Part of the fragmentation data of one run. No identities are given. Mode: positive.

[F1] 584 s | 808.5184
strong: 146.972,184.061,625.467,749.449,808.518
medium: 603.485,604.491,626.470,627.474,750.454
weak: 185.063,465.203,751.459

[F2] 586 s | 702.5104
strong: 184.066,313.262,339.275
medium: 265.241,266.273,279.258,282.267,311.242,340.277,364.246,561.496,563.516,659.254,660.258

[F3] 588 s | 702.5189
strong: 184.067,313.264,339.279,340.282
medium: 109.101,121.100,265.244,279.263,308.287,314.268,364.251,561.503,562.508,563.519

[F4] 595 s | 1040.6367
strong: 264.262,518.477,536.486,537.489
medium: 247.239,252.263,265.265,272.249,506.479,507.481,519.478,538.491,698.532,1022.635

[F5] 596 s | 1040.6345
strong: 264.260,506.475,518.476,536.484,537.489
medium: 252.260,265.261,282.270,508.484,519.478,520.481,538.490,860.582,1022.618

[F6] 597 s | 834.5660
strong: 184.069
medium: 146.979,185.071,577.497,649.495,650.495,651.510,652.512,653.448,653.519,774.489,775.491,832.552,834.566

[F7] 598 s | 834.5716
strong: 184.069
medium: 124.997,146.979,241.192,629.534,649.493,650.491,651.509,653.515,773.488,775.500,776.523,776.569,834.563

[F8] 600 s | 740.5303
strong: 146.980,184.070,603.518
medium: 109.102,133.107,165.158,186.072,265.246,308.281,330.987,601.506,604.518,681.470,682.454

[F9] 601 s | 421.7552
strong: 154.995,163.013,184.071,189.002,334.161
medium: 142.994,153.017,166.060,167.011,169.012,174.987,184.982,190.996,199.022

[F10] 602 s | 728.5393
strong: 337.266,339.282
medium: 95.083,135.115,184.070,265.246,294.309,307.290,338.269,340.284,390.266,392.283,587.523,588.525

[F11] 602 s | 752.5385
strong: 184.071,361.264,392.282
medium: 133.099,203.177,269.220,294.309,307.291,330.272,362.267,389.294,577.496,611.525,613.545

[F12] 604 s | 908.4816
strong: 305.974,908.493
medium: 104.103,184.070,264.269,306.976,307.978,324.003,502.321,537.174,577.498,603.528,629.532,770.551

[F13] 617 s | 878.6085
strong: 264.265,518.488,536.495
medium: 184.072,247.240,265.267,266.276,282.275,506.487,507.486,519.488,520.497,537.499,698.556

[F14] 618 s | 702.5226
strong: 184.069,313.264,339.279
medium: 107.082,109.100,135.118,279.260,314.267,340.285,364.251,365.247,561.508,563.524,564.522

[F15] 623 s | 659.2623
strong: 659.262
weak: 144.057,184.054,207.162,279.947,283.296,323.134,353.153,378.437,391.167,523.815,639.444,640.277,656.984

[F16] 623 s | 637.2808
strong: 165.017,241.043,353.157,354.162,581.222,637.284
medium: 184.061,229.078,239.061,268.272,297.096,298.929,525.170,538.215

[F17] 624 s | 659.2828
strong: 659.284
weak: 126.046,143.077,204.076,232.076,259.085,361.173,364.247,462.324,527.189,571.590,577.092,638.088,644.768

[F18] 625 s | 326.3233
strong: 256.250,326.324
medium: 111.114,130.115,149.126,158.144,171.096,187.065,248.246,257.251,261.879,270.270,285.263,286.264

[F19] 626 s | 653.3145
strong: 653.315
medium: 311.132,353.178,367.192,447.154,597.257
weak: 281.122,282.120,391.098,541.186,581.262,598.256,637.314,638.197

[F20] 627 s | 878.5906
strong: 184.071,252.262,264.263,282.274,518.475,536.484
medium: 225.126,273.253,502.321,506.474,507.476,537.490,808.558,861.583

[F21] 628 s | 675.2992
strong: 675.299
medium: 184.068,313.271,367.195,619.242
weak: 150.165,219.095,268.091,314.262,361.423,389.171,395.183,437.121,488.274

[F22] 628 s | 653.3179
strong: 653.320
medium: 139.042,140.066,184.069,215.141,267.109,300.283,311.128,353.183,367.193,541.188,597.261,623.313,638.327

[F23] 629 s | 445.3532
strong: 163.013,445.354
medium: 132.063,153.023,156.975,167.149,183.045,184.067,197.063,229.033,259.097,268.101,298.011,300.136

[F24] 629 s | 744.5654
strong: 184.071
medium: 185.074,603.522,604.526,683.480,742.555
weak: 605.532

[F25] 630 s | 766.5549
strong: 184.071
medium: 146.982,185.072,186.077,341.300,389.294,565.517,627.519,628.528,629.535,707.477,708.492,709.490,766.546

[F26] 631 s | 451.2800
strong: 451.279
medium: 106.991,164.016,165.025,184.073,184.983,189.103,235.009,276.982,339.291,381.115,413.374,448.322,448.528

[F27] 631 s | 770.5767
strong: 184.074
medium: 146.982,185.077,341.303,627.527,629.549,630.548,709.503

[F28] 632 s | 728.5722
strong: 337.281,339.296
medium: 135.121,184.078,263.242,265.258,294.322,307.307,338.286,340.299,390.283,392.300,587.548,589.563

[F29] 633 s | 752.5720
strong: 184.078,361.281,392.301
medium: 147.121,157.105,164.015,203.185,294.324,307.307,308.311,339.295,362.285,365.316,393.304

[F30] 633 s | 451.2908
strong: 451.291
medium: 109.106,152.078,155.013,186.993,190.110,191.049,194.137,199.010,230.116,235.097,279.165,334.173,339.292

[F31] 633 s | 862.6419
strong: 184.079,264.274,265.279,520.520,604.547,605.562
medium: 247.247,252.275,264.324,282.285,283.291,603.548,682.576,844.624

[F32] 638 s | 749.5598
strong: 184.068
medium: 185.071,361.261

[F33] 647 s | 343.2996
strong: 125.005,184.082,264.279
medium: 166.068,185.084,256.269,265.280
weak: 121.109,125.038,184.042

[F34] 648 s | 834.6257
strong: 146.989,184.081,651.553,775.546,776.553,834.625
medium: 125.007,185.084,629.571,630.570,649.545,650.606,652.554,653.569

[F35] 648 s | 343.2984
strong: 184.080,264.278
medium: 104.110,125.006,265.279
weak: 94.069,185.087,225.143

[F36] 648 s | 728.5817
strong: 184.081,337.286,339.302,542.510,543.512,666.504,667.509
medium: 146.987,338.289,340.305,392.307,587.555,725.577,726.581

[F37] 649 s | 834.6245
strong: 146.989,184.081,629.566,651.552,652.554,775.549,834.626
medium: 577.527,630.577,649.534,650.543,776.552,777.553,832.609

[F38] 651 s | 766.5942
strong: 146.988,184.080,707.520
medium: 185.083,186.087,279.276,341.315,563.549,578.542,627.549,629.570,708.519,709.528,766.593

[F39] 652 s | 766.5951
strong: 146.987,184.080,707.514,766.595
medium: 185.084,279.280,341.318,561.539,578.542,627.548,629.568,708.523,709.525,710.531

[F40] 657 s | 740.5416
strong: 184.073,683.489
medium: 146.981,537.519,603.527,684.489
weak: 559.504,601.513,740.543

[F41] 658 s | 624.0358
strong: 622.031
medium: 477.992,540.007
weak: 455.989,558.018

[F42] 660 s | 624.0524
strong: 622.049
medium: 478.003,540.024,558.035
weak: 393.984,476.009

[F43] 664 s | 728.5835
strong: 184.081,337.286,339.301
medium: 109.106,135.123,292.313,306.291,307.311,338.290,340.307,390.291,392.306,587.558,589.579

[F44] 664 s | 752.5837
strong: 184.081,361.286
medium: 185.084,186.087,294.326,307.313,339.298,362.290,363.302,364.305,389.320,392.306,393.307,749.648

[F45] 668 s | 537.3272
strong: 537.329
medium: 98.990,99.081,133.847,178.018,241.080,250.262,264.280,272.207,354.999,364.022,458.655,490.381,506.360

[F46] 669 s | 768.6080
strong: 146.987,184.080,563.554,709.534,710.538,768.608
medium: 111.120,564.562,565.553,585.538,629.568,707.517,711.537,766.589

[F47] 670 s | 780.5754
strong: 184.080
medium: 146.987,185.083,387.299,780.573
weak: 723.513

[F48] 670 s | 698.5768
strong: 184.079,313.285,339.300
medium: 135.126,247.255,264.278,266.293,279.271,311.267,337.285,364.269,392.297,561.542,698.578

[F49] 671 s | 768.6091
strong: 146.988,184.080,563.554,709.534,710.536,768.608
medium: 564.560,565.554,585.536,627.551,629.565,707.514,711.536,766.590

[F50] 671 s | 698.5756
strong: 184.080,313.283,339.299
medium: 97.069,163.150,180.047,261.260,264.278,266.295,279.280,314.284,364.270,561.549,581.283

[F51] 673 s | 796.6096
strong: 184.081
medium: 146.988,185.084,613.534,655.582,737.534,796.612
weak: 591.552,656.588,738.536,794.624

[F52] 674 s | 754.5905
strong: 184.081
medium: 185.085,307.310,361.286,362.290,363.302,364.309,392.306
weak: 125.005,203.185

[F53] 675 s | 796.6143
strong: 184.081
medium: 125.008,146.989,185.084,613.532,614.543,655.589,656.588,737.535,796.612
weak: 361.286,591.552,592.560,794.632

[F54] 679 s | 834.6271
strong: 146.989,184.082,651.555,834.628
medium: 185.084,575.524,629.575,650.602,652.558,653.567,775.553,776.556,777.548
weak: 774.602

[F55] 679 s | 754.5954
strong: 184.082,361.287,363.303
medium: 121.108,146.988,149.139,294.328,307.310,364.306,392.307,547.488,569.472,693.474,752.547

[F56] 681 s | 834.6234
strong: 146.989,184.081,651.553,834.624
medium: 575.519,629.572,630.574,650.610,652.567,653.570,773.539,774.598,775.548,776.555

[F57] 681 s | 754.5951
strong: 184.081,361.286,363.302
medium: 119.090,146.989,294.328,307.311,362.289,364.307,389.318,392.308,569.471,570.474,752.547

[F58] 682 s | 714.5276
strong: 184.081,573.503
medium: 125.006,264.279,339.298,340.302,518.509,574.505,575.521
weak: 109.106,237.230,264.249,577.533

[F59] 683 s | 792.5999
strong: 184.080,605.569
medium: 146.989,185.083,186.081,604.553,606.572,655.584
weak: 341.319,607.573

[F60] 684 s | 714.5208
strong: 184.079,339.297
medium: 125.004,185.084,264.274,282.285,293.292,308.300,378.278,536.507,573.498,574.501,575.505,576.516

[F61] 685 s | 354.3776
strong: 284.300,354.376
medium: 102.091,125.006,184.076,256.267,264.273,285.299
weak: 97.104,103.978,158.157,214.233,224.173,255.742

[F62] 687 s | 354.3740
strong: 284.297,354.374
medium: 102.089,110.038,117.996,130.130,155.016,184.074,185.178,190.090,230.739,256.265,264.268,285.300

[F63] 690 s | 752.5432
strong: 184.072
medium: 185.076,186.076,361.268,363.283,392.289
weak: 364.290

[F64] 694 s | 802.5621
strong: 184.081,619.488,802.564
medium: 146.988,185.084,597.508,598.509,620.494,621.506,743.488,744.491,745.488
weak: 125.005

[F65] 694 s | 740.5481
strong: 184.081,599.523,600.527,683.522
medium: 123.122,146.989,263.246,306.289,537.536,597.502,601.535,603.554,682.511,684.519

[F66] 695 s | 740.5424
strong: 184.080,599.521,600.522
medium: 95.089,135.121,146.989,263.246,306.291,537.534,597.508,601.532,603.553,683.515,684.521

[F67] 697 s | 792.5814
strong: 184.077,605.557,606.561
medium: 146.985,185.079,186.083,265.256,267.273,339.295,607.562,655.574,733.527
weak: 341.310,735.537

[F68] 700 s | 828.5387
strong: 146.982,184.072,645.475
medium: 185.075,337.269,623.499,624.495,646.477,769.464,770.470,828.538
weak: 647.485,771.475

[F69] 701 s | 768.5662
strong: 184.070,709.497
medium: 146.980,185.074,563.525,564.528,585.509,710.499,768.567

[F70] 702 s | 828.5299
strong: 184.070,645.469,769.457,828.526
medium: 146.980,185.070,337.268,623.487,646.472,647.480,770.459,771.457

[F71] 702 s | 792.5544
strong: 184.071,605.536,606.537
medium: 146.981,185.074,265.247,339.282,341.298,352.276,607.541,733.498,735.511
weak: 186.076,589.542

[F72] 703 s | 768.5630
strong: 184.070
medium: 146.979,563.522,709.493,710.497,768.565
weak: 185.073,585.504

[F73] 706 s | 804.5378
strong: 184.072
medium: 146.981,599.493,621.476,622.478,745.465,804.538
weak: 185.075

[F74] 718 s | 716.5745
strong: 184.079
medium: 339.299,378.290,575.515,576.521,577.533,578.536,579.548
weak: 340.303

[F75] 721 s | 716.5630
strong: 184.084,575.531,576.534
medium: 109.108,239.250,263.252,313.288,337.296,339.306,577.540,578.546
weak: 95.090,163.155,340.309

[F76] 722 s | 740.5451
strong: 313.284,599.522,600.525
medium: 119.091,184.081,203.186,239.247,314.287,330.291,601.529
weak: 133.107,282.290

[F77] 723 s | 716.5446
strong: 575.521,576.523
medium: 109.106,184.080,239.245,263.248,339.299,577.529
weak: 306.289,337.283

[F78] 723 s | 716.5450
strong: 575.522,576.525
medium: 184.081,239.245,306.290,577.529
weak: 95.090,263.246,337.286

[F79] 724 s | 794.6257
strong: 184.081
medium: 146.988,185.084,589.572,605.567,606.572,607.576,735.551,736.556,794.626
weak: 611.559,650.541

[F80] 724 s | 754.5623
strong: 146.988,184.080
medium: 337.286,361.285,362.288,363.301,392.305,549.507,550.510,571.485,572.489,695.479,696.484,754.557

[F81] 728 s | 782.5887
strong: 184.082
medium: 125.004,185.082,782.587

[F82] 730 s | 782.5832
strong: 184.081
medium: 125.003,185.081,782.580

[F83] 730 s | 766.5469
strong: 184.077,339.294,625.527,626.529
medium: 185.080,203.184,265.257,330.284,340.297,627.534
weak: 119.089,121.104,135.120,361.279

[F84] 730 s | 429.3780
strong: 163.114,165.095,177.095
medium: 95.088,137.099,149.099,166.097,184.075,187.110,191.110,206.128,219.144,233.156,429.380

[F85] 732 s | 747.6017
strong: 184.075
medium: 185.078,385.274,603.529,605.549,606.553
weak: 604.535

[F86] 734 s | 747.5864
strong: 184.073
medium: 185.076,602.511,603.518,605.540,606.545
weak: 265.250,604.524

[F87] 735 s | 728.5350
strong: 184.070,337.266,339.280
medium: 109.099,125.000,163.146,292.292,308.291,338.266,340.285,365.291,390.266,392.282,588.521

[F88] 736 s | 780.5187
strong: 146.978,184.068
medium: 575.479,597.461,598.461,721.447,722.450,780.517
weak: 185.071

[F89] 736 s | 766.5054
strong: 184.068
medium: 185.070,339.277,625.492,626.499,763.570
weak: 146.978,164.004,627.501

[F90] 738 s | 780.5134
strong: 146.977,184.067
medium: 185.069,575.475,576.478,597.456,598.460,721.442,722.446,780.513

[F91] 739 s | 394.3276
strong: 394.328
medium: 134.091,323.246
weak: 135.094,170.064,177.137,257.825,268.951,322.237,324.245,335.224

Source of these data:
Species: Homo sapiens
MS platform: maXis
Study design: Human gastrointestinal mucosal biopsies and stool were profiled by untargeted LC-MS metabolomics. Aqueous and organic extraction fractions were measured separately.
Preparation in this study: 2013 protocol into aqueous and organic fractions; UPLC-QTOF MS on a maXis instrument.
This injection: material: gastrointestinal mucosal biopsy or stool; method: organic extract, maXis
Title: Human dataset
Keywords: Human, Gastrointestinal tract
